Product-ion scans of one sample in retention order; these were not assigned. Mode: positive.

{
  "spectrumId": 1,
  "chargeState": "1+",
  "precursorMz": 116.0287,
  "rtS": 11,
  "peaks": [[60.986, 77], [61.031, 2], [65.038, 19], [65.076, 1], [70.065, 44], [71.929, 86], [71.965, 4], [72.937, 24], [72.986, 100], [73.036, 2], [73.042, 1], [75.001, 17], [96.965, 4]]
}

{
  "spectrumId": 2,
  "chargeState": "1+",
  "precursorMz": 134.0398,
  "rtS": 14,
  "peaks": [[60.986, 100], [61.020, 4], [64.927, 12], [72.986, 22], [73.024, 1], [75.001, 55], [75.047, 1], [86.016, 4], [88.013, 11], [118.919, 23], [118.966, 2], [118.981, 1], [119.067, 5]]
}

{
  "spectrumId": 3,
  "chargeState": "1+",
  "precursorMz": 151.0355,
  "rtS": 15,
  "peaks": [[60.986, 6], [65.926, 17], [66.019, 59], [66.052, 4], [66.937, 8], [66.963, 48], [67.018, 29], [67.936, 17], [68.887, 5], [68.983, 93], [69.019, 4], [70.980, 50], [84.944, 4], [104.958, 94], [105.003, 5], [110.008, 100], [110.037, 8], [110.052, 4]]
}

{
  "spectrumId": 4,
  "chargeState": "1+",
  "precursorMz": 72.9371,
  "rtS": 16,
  "peaks": [[60.540, 100]]
}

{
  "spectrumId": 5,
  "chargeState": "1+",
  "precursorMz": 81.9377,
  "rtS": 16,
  "peaks": [[60.067, 11], [64.481, 93], [64.783, 7], [65.462, 55], [81.936, 100]]
}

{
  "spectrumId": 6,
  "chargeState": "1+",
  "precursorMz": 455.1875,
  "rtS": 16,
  "peaks": [[84.958, 47], [131.930, 40], [131.958, 8], [136.059, 37], [198.159, 5], [209.937, 9], [351.892, 11], [353.125, 10], [366.753, 39], [375.817, 21], [376.761, 65], [381.747, 22], [387.229, 21], [408.116, 5], [426.885, 5], [426.958, 8], [427.750, 24], [455.186, 100]]
}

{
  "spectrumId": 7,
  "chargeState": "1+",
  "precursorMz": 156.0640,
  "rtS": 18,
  "peaks": [[60.986, 21], [63.006, 7], [68.983, 13], [69.984, 10], [72.937, 100], [72.987, 97], [73.025, 8], [73.944, 13], [84.960, 16], [87.960, 17], [95.085, 11], [95.974, 16], [96.960, 25], [100.944, 11], [106.992, 14], [112.962, 10], [116.976, 31], [120.954, 7]]
}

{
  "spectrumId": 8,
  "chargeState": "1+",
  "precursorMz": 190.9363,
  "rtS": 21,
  "peaks": [[69.101, 19], [93.056, 58], [93.082, 9], [100.991, 100], [107.961, 31], [113.962, 9], [122.969, 85], [123.152, 10], [133.170, 21], [133.901, 31], [133.999, 8], [134.897, 41], [141.902, 11], [149.908, 41], [150.914, 55], [152.910, 21], [156.127, 41], [180.865, 67]]
}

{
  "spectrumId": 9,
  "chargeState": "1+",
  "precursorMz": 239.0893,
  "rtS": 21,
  "peaks": [[63.989, 11], [80.049, 68], [84.043, 79], [84.962, 28], [113.962, 28], [118.921, 48], [129.955, 16], [151.187, 10], [151.921, 100], [151.976, 7], [154.950, 42], [170.865, 50], [180.918, 87], [180.947, 16], [181.929, 71], [211.875, 81], [211.913, 15], [221.070, 24]]
}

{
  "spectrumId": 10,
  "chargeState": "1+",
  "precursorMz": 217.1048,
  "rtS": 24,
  "peaks": [[64.954, 3], [84.959, 30], [85.029, 30], [85.066, 2], [96.959, 12], [111.044, 40], [111.080, 3], [113.903, 19], [116.962, 34], [116.994, 2], [129.900, 16], [136.930, 100], [136.972, 5], [152.889, 28], [178.070, 37], [178.127, 3], [187.857, 19], [198.937, 24]]
}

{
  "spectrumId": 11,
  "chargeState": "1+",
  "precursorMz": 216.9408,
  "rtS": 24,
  "peaks": [[77.038, 44], [83.049, 78], [83.087, 94], [83.117, 7], [100.132, 19], [111.870, 100], [113.906, 86], [113.939, 5], [118.918, 88], [118.961, 3], [125.064, 17], [136.931, 90], [136.976, 3], [155.069, 48], [156.945, 34], [159.043, 65], [198.929, 98], [198.979, 6]]
}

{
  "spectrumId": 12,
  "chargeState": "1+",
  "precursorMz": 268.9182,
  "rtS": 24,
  "peaks": [[70.064, 73], [85.928, 16], [88.977, 100], [100.963, 10], [127.897, 4], [136.054, 33], [169.068, 11], [169.082, 5], [200.919, 50], [200.946, 10], [248.077, 87], [248.145, 3], [251.158, 7]]
}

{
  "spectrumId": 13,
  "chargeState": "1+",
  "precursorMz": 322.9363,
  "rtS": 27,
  "peaks": [[123.848, 12], [135.056, 100], [135.105, 8], [135.134, 3], [169.047, 6], [178.075, 81], [178.130, 4], [233.051, 40], [238.889, 24], [238.905, 16], [260.904, 22], [260.932, 10], [265.068, 22], [282.227, 3], [307.095, 59], [307.130, 6], [311.336, 34]]
}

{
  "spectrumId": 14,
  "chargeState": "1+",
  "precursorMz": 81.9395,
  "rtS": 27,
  "peaks": [[81.938, 100], [81.967, 6], [81.985, 4], [82.001, 2]]
}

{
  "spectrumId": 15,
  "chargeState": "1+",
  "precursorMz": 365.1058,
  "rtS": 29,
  "peaks": [[133.926, 94], [133.967, 8], [186.167, 6], [249.832, 91], [261.766, 77], [276.765, 46], [281.153, 100], [281.203, 11], [284.794, 45], [289.324, 41], [303.764, 11], [303.797, 42], [307.848, 59], [314.913, 88], [329.799, 46], [329.960, 14], [330.795, 82], [330.851, 5]]
}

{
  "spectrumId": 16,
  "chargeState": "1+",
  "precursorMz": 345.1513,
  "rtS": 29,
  "peaks": [[84.045, 12], [84.961, 26], [136.060, 100], [160.181, 5], [200.932, 10], [224.946, 14], [245.027, 13], [267.848, 19], [279.150, 7], [286.819, 15], [287.803, 4], [287.863, 9], [300.059, 4], [309.792, 16], [309.816, 6], [311.837, 28], [311.865, 19], [312.195, 7]]
}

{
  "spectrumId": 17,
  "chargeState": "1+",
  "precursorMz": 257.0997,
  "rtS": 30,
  "peaks": [[88.075, 100], [93.969, 5], [138.971, 78], [198.926, 65], [226.781, 15]]
}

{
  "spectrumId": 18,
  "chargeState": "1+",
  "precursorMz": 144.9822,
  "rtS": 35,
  "peaks": [[60.032, 12], [61.085, 1], [61.939, 38], [61.955, 10], [78.032, 22], [84.042, 4], [84.081, 26], [96.961, 100], [97.017, 3], [97.027, 12], [97.082, 1], [106.013, 38], [106.041, 3], [106.056, 2], [110.973, 5]]
}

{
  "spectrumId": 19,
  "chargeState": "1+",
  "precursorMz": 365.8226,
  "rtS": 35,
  "peaks": [[195.247, 21], [227.126, 13], [235.728, 13], [235.877, 16], [264.896, 42], [267.320, 95], [267.931, 24], [296.851, 45], [299.290, 100], [299.372, 4], [321.114, 7], [326.752, 13], [326.765, 7]]
}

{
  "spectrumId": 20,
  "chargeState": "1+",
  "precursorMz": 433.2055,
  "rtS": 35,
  "peaks": [[81.957, 3], [83.084, 59], [83.112, 4], [128.080, 14], [155.070, 100], [155.124, 6], [217.105, 7], [222.137, 10], [313.793, 29], [329.374, 16], [352.708, 13], [353.725, 3], [357.814, 20], [363.811, 42], [363.846, 9], [368.774, 23], [381.769, 18], [408.064, 9]]
}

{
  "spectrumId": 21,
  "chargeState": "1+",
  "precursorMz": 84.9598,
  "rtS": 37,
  "peaks": [[68.950, 100], [68.986, 7], [72.079, 3], [84.959, 73]]
}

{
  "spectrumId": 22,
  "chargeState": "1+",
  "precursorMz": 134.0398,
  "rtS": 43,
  "peaks": [[60.986, 16], [64.925, 9], [65.097, 7], [75.000, 9], [86.018, 100], [88.012, 16], [88.991, 36], [89.032, 3], [92.905, 16], [118.918, 29], [118.948, 2], [118.966, 2]]
}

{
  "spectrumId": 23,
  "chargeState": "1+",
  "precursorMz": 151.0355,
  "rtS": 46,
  "peaks": [[65.994, 41], [66.019, 100], [66.939, 35], [67.022, 60], [67.057, 3], [68.014, 10], [68.981, 49], [68.997, 9], [69.983, 74], [71.055, 4], [82.011, 14], [84.939, 51], [84.977, 3], [85.075, 6], [98.961, 16], [104.957, 24], [110.007, 28], [112.146, 6]]
}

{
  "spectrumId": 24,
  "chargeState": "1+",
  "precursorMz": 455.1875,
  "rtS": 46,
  "peaks": [[89.977, 10], [160.944, 6], [162.891, 7], [279.831, 3], [318.851, 16], [330.751, 15], [342.779, 21], [365.753, 44], [373.115, 9], [374.238, 6], [391.767, 29], [398.842, 14], [404.244, 40], [410.789, 12], [423.265, 13], [455.188, 100]]
}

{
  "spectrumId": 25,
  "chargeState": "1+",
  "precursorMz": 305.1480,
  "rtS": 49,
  "peaks": [[112.110, 52], [173.037, 28], [175.051, 26], [183.044, 32], [186.062, 78], [201.883, 38], [214.084, 33], [220.882, 49], [228.098, 25], [247.875, 37], [257.126, 75], [257.861, 45], [260.143, 67], [260.837, 39], [261.134, 100], [263.838, 21], [266.100, 42], [287.846, 55]]
}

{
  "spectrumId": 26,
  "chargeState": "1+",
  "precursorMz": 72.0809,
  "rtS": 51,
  "peaks": [[60.512, 45], [60.526, 13], [60.540, 4], [61.171, 3], [61.182, 2], [72.082, 100]]
}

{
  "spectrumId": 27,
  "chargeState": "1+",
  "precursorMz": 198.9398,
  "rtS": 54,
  "peaks": [[66.013, 5], [81.951, 7], [84.960, 100], [85.030, 8], [85.075, 6], [86.060, 8], [96.960, 15], [102.090, 11], [103.037, 9], [108.047, 4], [112.110, 7], [124.938, 13], [126.937, 19], [140.896, 7], [170.941, 4], [176.092, 4], [179.102, 4], [189.884, 5]]
}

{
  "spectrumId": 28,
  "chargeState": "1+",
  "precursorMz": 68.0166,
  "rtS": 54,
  "peaks": [[62.455, 100]]
}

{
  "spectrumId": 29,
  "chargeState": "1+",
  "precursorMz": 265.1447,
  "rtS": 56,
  "peaks": [[112.110, 23], [151.012, 100], [160.018, 66], [182.967, 60], [189.048, 85], [192.040, 50], [203.058, 86], [221.090, 52], [230.067, 27], [232.083, 88], [234.103, 61], [237.098, 98], [237.139, 14], [259.092, 20], [261.116, 59], [261.164, 14], [263.127, 62], [265.144, 95]]
}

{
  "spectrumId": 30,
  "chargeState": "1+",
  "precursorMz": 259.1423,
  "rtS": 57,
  "peaks": [[85.083, 100], [102.983, 9], [110.964, 19], [116.983, 17], [145.003, 69], [157.024, 66], [157.056, 7], [157.122, 12], [157.148, 31], [158.163, 11], [159.183, 7], [186.157, 35], [186.210, 3], [191.075, 98], [191.132, 4], [200.067, 11], [256.813, 4]]
}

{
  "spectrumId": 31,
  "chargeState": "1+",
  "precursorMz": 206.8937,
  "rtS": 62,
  "peaks": [[80.947, 100], [81.090, 5], [82.880, 14], [82.944, 69], [82.981, 3]]
}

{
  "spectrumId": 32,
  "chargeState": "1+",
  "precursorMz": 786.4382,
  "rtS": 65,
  "peaks": [[80.948, 100], [81.956, 16], [135.038, 10], [316.774, 21], [548.609, 6], [550.609, 9], [552.602, 39], [552.650, 9], [556.819, 11], [604.569, 16], [609.010, 10], [610.566, 24], [668.521, 8], [670.513, 45], [671.699, 9], [674.292, 23], [674.354, 6], [728.515, 17]]
}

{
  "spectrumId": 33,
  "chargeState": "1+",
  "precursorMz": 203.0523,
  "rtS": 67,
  "peaks": [[72.456, 34], [76.668, 22], [84.080, 100], [84.125, 6]]
}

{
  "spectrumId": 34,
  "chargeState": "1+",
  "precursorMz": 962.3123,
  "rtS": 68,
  "peaks": [[220.832, 11], [233.898, 9], [539.627, 12], [634.969, 8], [688.348, 9], [771.375, 8], [784.102, 8], [786.427, 100], [787.311, 3], [788.528, 7], [790.467, 4], [915.846, 3]]
}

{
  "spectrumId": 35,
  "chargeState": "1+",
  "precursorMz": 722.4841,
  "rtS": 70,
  "peaks": [[80.946, 26], [82.943, 24], [254.825, 47], [256.819, 37], [256.991, 8], [258.810, 44], [316.771, 27], [370.736, 30], [372.737, 28], [374.741, 54], [430.702, 28], [432.695, 31], [488.653, 100], [489.264, 8], [491.667, 11], [546.617, 16], [550.603, 20], [608.564, 30]]
}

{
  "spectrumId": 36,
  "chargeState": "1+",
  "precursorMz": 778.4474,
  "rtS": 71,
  "peaks": [[80.947, 100], [198.856, 30], [314.776, 24], [374.732, 17], [428.696, 65], [430.695, 55], [432.694, 23], [488.655, 24], [544.612, 29], [546.610, 49], [548.606, 32], [604.573, 16], [606.568, 24], [662.529, 87], [664.523, 60], [666.526, 18], [720.489, 13], [722.486, 25]]
}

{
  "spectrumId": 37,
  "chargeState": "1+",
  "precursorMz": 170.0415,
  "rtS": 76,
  "peaks": [[86.019, 11], [99.056, 55], [99.091, 7], [99.110, 4], [153.064, 100]]
}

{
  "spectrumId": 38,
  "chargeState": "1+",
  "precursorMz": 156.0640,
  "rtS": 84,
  "peaks": [[61.010, 17], [63.997, 18], [69.033, 17], [69.057, 2], [75.039, 5], [76.929, 5], [79.021, 100], [79.060, 4], [79.073, 3], [81.018, 16], [97.048, 16], [97.084, 1], [110.070, 11], [110.088, 2]]
}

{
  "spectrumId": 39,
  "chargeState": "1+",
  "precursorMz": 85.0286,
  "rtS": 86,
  "peaks": [[74.287, 100]]
}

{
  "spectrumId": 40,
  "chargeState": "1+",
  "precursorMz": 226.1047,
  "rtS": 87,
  "peaks": [[60.055, 56], [60.075, 7], [98.919, 71], [98.949, 4], [126.970, 99], [127.008, 8], [169.095, 100]]
}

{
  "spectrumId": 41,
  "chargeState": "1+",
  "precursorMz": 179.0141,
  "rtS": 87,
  "peaks": [[71.913, 15], [82.075, 88], [82.105, 8], [109.873, 19], [130.064, 39], [137.082, 100], [147.064, 95], [147.088, 20]]
}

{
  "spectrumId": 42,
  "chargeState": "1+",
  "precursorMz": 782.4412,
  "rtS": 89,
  "peaks": [[82.945, 40], [103.135, 22], [138.907, 57], [256.818, 50], [314.774, 34], [370.743, 33], [374.732, 38], [432.694, 78], [434.690, 19], [548.607, 81], [550.605, 66], [552.595, 22], [606.579, 50], [664.527, 30], [666.524, 100], [668.523, 32], [724.483, 24], [726.479, 42]]
}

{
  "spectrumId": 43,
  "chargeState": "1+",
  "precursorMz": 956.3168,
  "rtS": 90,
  "peaks": [[80.948, 35], [430.690, 7], [460.107, 8], [499.575, 7], [547.069, 4], [548.601, 24], [551.733, 10], [608.556, 12], [666.520, 19], [668.117, 4], [774.875, 5], [780.438, 47], [780.826, 6], [782.437, 100], [784.132, 6], [784.440, 26], [785.835, 12], [838.482, 22]]
}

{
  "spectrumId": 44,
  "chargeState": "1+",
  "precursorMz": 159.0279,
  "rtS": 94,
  "peaks": [[60.082, 100], [72.080, 47], [84.079, 87], [133.992, 2], [159.027, 41]]
}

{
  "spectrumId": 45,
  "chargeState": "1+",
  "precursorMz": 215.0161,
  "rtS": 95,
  "peaks": [[67.905, 4], [72.080, 100], [80.047, 10], [84.043, 70], [87.051, 14], [116.069, 98], [122.025, 5], [142.085, 17], [146.999, 16], [155.834, 16], [165.188, 54], [173.069, 89], [173.104, 8], [175.004, 20], [198.190, 16], [199.133, 15], [215.013, 27]]
}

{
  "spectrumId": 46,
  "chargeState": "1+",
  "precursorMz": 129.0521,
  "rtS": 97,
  "peaks": [[84.041, 14], [85.047, 61], [85.092, 6], [85.948, 4], [86.098, 100], [90.902, 38], [90.933, 3]]
}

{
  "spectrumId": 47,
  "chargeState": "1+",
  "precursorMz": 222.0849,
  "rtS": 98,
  "peaks": [[74.050, 4], [88.074, 100], [104.072, 64], [104.118, 4], [144.099, 38], [144.170, 5], [149.020, 35], [152.067, 64], [152.109, 4], [164.038, 15], [173.882, 22]]
}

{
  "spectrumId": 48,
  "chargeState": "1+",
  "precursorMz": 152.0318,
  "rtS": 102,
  "peaks": [[75.003, 87], [75.042, 2], [134.058, 100], [134.109, 6], [149.083, 8]]
}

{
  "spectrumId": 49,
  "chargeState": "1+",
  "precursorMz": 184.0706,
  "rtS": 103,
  "peaks": [[71.074, 14], [72.042, 31], [82.106, 5], [83.950, 7], [86.097, 100], [87.098, 46], [94.063, 59], [94.104, 3], [98.984, 84], [99.028, 4], [110.072, 11], [112.077, 27], [112.112, 3], [123.118, 14], [125.000, 98], [125.049, 5], [166.053, 7], [184.073, 23]]
}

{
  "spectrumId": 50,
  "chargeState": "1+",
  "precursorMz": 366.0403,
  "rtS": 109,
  "peaks": [[62.980, 55], [132.986, 100], [133.041, 3], [135.005, 27], [147.003, 24], [147.043, 3], [157.109, 37], [157.162, 2], [174.014, 14], [192.023, 42], [192.066, 3], [244.786, 7], [262.034, 48], [262.125, 2], [330.021, 50], [348.025, 21], [349.030, 37], [366.040, 10]]
}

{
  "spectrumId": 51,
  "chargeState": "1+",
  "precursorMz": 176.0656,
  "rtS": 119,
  "peaks": [[70.071, 39], [100.956, 100], [141.823, 13], [176.064, 44]]
}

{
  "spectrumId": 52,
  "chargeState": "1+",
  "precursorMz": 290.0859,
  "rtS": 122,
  "peaks": [[62.060, 24], [62.079, 3], [97.051, 2], [99.060, 5], [142.938, 13], [142.977, 1], [176.066, 100], [176.139, 1], [176.203, 2], [178.052, 14], [178.101, 1], [198.969, 13]]
}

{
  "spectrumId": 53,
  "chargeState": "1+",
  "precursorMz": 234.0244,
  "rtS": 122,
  "peaks": [[80.948, 100], [80.996, 3], [104.067, 22], [149.921, 2], [176.068, 82], [177.009, 4], [177.051, 21], [177.066, 32], [177.128, 2], [177.155, 2], [179.919, 8], [229.855, 9]]
}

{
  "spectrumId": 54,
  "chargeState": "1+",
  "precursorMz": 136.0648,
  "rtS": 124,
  "peaks": [[68.057, 70], [68.086, 4], [91.056, 4], [93.034, 79], [93.066, 9], [93.081, 3], [119.036, 100], [119.084, 5], [121.037, 49], [121.055, 13]]
}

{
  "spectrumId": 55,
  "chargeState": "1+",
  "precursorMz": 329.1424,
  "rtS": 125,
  "peaks": [[80.948, 42], [80.973, 4], [82.945, 4], [83.076, 12], [148.019, 61], [176.066, 100], [176.129, 2], [193.196, 2], [249.869, 25], [285.165, 11]]
}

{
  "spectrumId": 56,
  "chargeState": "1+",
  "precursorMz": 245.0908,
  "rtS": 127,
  "peaks": [[82.066, 71], [82.105, 4], [115.058, 89], [115.094, 5], [129.077, 26], [136.058, 30], [150.186, 15], [152.065, 52], [166.021, 21], [171.049, 100], [171.103, 22], [214.086, 20]]
}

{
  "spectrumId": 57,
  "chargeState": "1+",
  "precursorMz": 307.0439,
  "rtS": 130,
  "peaks": [[71.061, 92], [71.091, 10], [76.110, 24], [80.949, 40], [80.986, 4], [131.053, 40], [131.108, 3], [154.084, 4], [162.960, 10], [162.982, 3], [174.999, 23], [229.140, 4], [257.074, 17], [259.156, 100], [259.210, 13], [285.922, 2], [294.813, 9], [299.005, 9]]
}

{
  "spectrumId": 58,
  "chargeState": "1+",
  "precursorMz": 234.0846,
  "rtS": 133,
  "peaks": [[78.959, 10], [84.959, 40], [84.980, 6], [86.097, 28], [86.122, 3], [136.895, 8], [137.091, 8], [147.105, 6], [175.914, 24], [176.063, 100], [176.124, 5], [176.137, 2], [176.179, 2], [176.926, 18], [177.071, 9]]
}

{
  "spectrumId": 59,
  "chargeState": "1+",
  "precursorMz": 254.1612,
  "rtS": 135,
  "peaks": [[80.948, 65], [82.942, 11], [83.095, 7], [89.885, 9], [98.059, 30], [123.043, 35], [123.091, 11], [125.070, 13], [179.938, 17], [194.126, 74], [195.113, 100], [195.189, 4], [196.136, 5], [220.107, 3], [229.117, 12], [236.043, 14], [236.072, 3], [254.158, 58]]
}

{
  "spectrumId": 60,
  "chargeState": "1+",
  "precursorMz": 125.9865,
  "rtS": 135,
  "peaks": [[84.079, 50], [84.958, 100], [89.176, 9], [92.678, 7], [94.606, 19], [96.333, 3]]
}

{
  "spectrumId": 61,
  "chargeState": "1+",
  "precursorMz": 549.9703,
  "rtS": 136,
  "peaks": [[136.061, 100], [136.122, 17], [164.168, 15], [164.920, 33], [198.864, 54], [226.042, 37], [232.083, 55], [256.810, 40], [302.879, 60], [314.021, 50], [316.772, 19], [367.786, 50], [376.662, 15], [398.902, 22], [424.927, 44], [471.990, 59], [513.869, 55], [531.959, 62]]
}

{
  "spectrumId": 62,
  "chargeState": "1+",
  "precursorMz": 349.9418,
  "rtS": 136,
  "peaks": [[86.095, 33], [86.119, 3], [106.084, 21], [106.134, 1], [138.907, 6], [150.163, 3], [176.066, 100], [176.106, 4], [177.068, 39], [177.114, 4], [182.074, 6], [260.978, 2], [261.958, 4], [289.042, 4], [294.983, 3]]
}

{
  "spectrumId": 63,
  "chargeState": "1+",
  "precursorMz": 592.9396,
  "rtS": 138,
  "peaks": [[82.942, 9], [136.063, 100], [137.002, 5], [173.022, 4], [291.985, 8], [302.007, 10], [302.194, 6], [315.374, 3], [426.668, 4], [429.821, 8], [448.893, 10], [462.879, 8], [475.974, 4], [560.913, 53], [561.170, 3], [561.913, 9], [561.936, 6], [580.691, 7]]
}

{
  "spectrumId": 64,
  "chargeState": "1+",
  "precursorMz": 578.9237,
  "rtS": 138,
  "peaks": [[136.059, 100], [164.057, 17], [176.065, 28], [280.903, 11], [286.826, 13], [321.977, 8], [361.111, 10], [364.963, 21], [383.730, 10], [403.912, 17], [403.932, 10], [414.862, 14], [428.700, 14], [435.928, 27], [446.881, 30], [461.834, 34], [543.892, 21], [562.911, 11]]
}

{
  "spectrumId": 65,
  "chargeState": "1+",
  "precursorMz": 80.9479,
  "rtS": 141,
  "peaks": [[62.964, 100]]
}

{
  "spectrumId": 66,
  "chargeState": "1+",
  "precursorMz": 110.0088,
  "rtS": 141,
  "peaks": [[61.973, 64], [62.007, 6], [63.942, 96], [63.967, 7], [63.984, 3], [66.044, 69], [68.051, 93], [68.066, 20], [68.086, 4], [68.981, 100], [69.016, 6], [78.033, 47], [78.058, 4], [88.093, 32]]
}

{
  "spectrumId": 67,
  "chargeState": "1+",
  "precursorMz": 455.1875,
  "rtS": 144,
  "peaks": [[110.001, 5], [130.170, 2], [162.843, 6], [164.926, 18], [184.981, 22], [266.123, 10], [359.986, 27], [390.298, 3], [455.184, 100]]
}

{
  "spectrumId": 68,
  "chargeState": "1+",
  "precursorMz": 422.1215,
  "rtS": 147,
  "peaks": [[76.021, 100], [115.035, 28], [161.037, 51], [162.021, 21], [179.045, 75], [180.052, 62], [189.031, 45], [231.079, 39], [248.807, 18], [257.056, 15], [259.032, 13], [292.719, 13], [308.760, 40], [348.098, 27], [358.836, 17], [363.071, 27], [364.899, 22], [387.745, 16]]
}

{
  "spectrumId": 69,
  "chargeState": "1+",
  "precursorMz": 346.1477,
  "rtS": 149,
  "peaks": [[97.027, 46], [97.061, 4], [136.061, 81], [136.127, 2], [143.923, 5], [146.164, 45], [155.050, 17], [170.007, 5], [304.891, 17], [304.935, 2], [310.777, 5], [331.027, 19], [346.147, 100]]
}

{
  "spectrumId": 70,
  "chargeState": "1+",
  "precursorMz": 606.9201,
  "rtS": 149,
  "peaks": [[80.948, 14], [140.900, 96], [147.189, 25], [152.058, 80], [164.055, 39], [192.041, 39], [257.298, 8], [270.936, 13], [411.204, 16], [433.849, 9], [462.179, 16], [462.874, 26], [463.882, 11], [490.727, 35], [550.779, 34], [560.913, 100], [562.402, 7], [562.715, 9]]
}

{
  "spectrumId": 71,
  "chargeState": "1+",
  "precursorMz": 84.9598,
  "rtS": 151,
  "peaks": [[70.066, 100], [70.088, 12]]
}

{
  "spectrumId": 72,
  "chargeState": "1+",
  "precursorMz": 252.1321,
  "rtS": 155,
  "peaks": [[83.048, 25], [84.960, 21], [97.028, 50], [112.030, 3], [136.929, 39], [166.037, 8], [192.060, 25], [192.095, 5], [194.130, 20], [195.112, 100], [195.191, 2], [199.011, 32], [199.154, 6], [252.129, 16]]
}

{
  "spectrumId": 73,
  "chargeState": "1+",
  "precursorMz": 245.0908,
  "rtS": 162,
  "peaks": [[82.944, 29], [112.955, 45], [112.973, 12], [115.956, 21], [128.025, 65], [128.059, 5], [130.029, 100], [130.058, 13], [186.871, 17], [193.001, 4], [193.035, 4], [195.061, 40], [203.137, 27]]
}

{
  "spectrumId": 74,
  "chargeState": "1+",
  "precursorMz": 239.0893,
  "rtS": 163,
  "peaks": [[65.985, 23], [70.026, 40], [93.966, 100], [142.051, 19], [172.857, 45], [175.820, 8], [180.936, 68], [193.931, 79], [197.103, 52]]
}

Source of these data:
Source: Homo sapiens
Mass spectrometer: 6540 Q-TOF LC/MS
Study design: Human MAIT cells from healthy donors were stimulated for 16 h with cytokines (IL-12/IL-18), anti-CD3/CD28 antibodies or both, and compared with unstimulated cells. The study asks how TCR-dependent and TCR-independent stimulation change the intracellular metabolome.
Sample: material: MAIT cells (CD161+ TCR Va7.2+), intracellular extract; treatment: IL-12/IL-18 plus anti-CD3/CD28; time: 16 h
Study: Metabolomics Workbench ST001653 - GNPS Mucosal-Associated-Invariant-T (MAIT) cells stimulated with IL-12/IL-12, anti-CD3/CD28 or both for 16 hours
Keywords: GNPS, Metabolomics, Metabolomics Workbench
